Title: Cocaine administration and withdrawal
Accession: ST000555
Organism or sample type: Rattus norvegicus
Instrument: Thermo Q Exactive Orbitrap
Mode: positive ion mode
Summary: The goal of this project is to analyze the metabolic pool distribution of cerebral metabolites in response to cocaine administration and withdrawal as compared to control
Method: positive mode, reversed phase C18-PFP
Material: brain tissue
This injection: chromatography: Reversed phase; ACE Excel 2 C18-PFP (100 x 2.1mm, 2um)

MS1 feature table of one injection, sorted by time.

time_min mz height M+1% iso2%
5.37 550.4 4.1e4 - -
5.37 932.7 3.8e4 - -
5.37 491.3 3.6e4 - -
5.37 906.5 3.5e4 - -
5.37 343.3 3.4e4 - -
5.38 518.4 1.1e5 32 -
5.38 534.2 9.0e4 - -
5.38 342.2 7.1e4 - -
5.38 498.3 5.3e4 49 -
5.38 540.5 5.2e4 - -
5.38 537.4 4.4e4 - -
5.38 541.3 4.2e4 - -
5.38 548.3 3.9e4 - -
5.38 465.8 3.3e4 - -
5.38 704.3 3.2e4 - -
5.38 699.3 3.1e4 - -
5.38 476.2 1.1e5 34 -
5.38 536.2 7.1e4 - -
5.38 271.3 4.9e4 - -
5.38 640.1 3.7e4 - -
5.39 790.4 5.4e4 - -
5.40 367.4 4.2e4 - -
5.40 864.2 3.3e4 - -
5.40 597.2 3.2e4 - -
5.41 516.3 1.2e5 28 -
5.41 267.3 3.9e4 - -
5.41 582.0 3.2e4 - -
5.41 316.2 1.4e5 - -
5.41 299.3 6.8e4 - -
5.41 474.3 6.2e4 - -
5.41 282.4 5.6e4 - -
5.41 677.9 3.8e4 - -
5.41 261.2 3.0e4 - -
5.41 665.4 3.0e4 - -
5.42 301.0 9.9e4 - -
5.42 167.1 7.0e4 - -
5.42 283.3 6.7e4 - -
5.42 323.4 6.6e4 - -
5.42 317.3 6.5e4 - -
5.42 196.1 4.1e4 - -
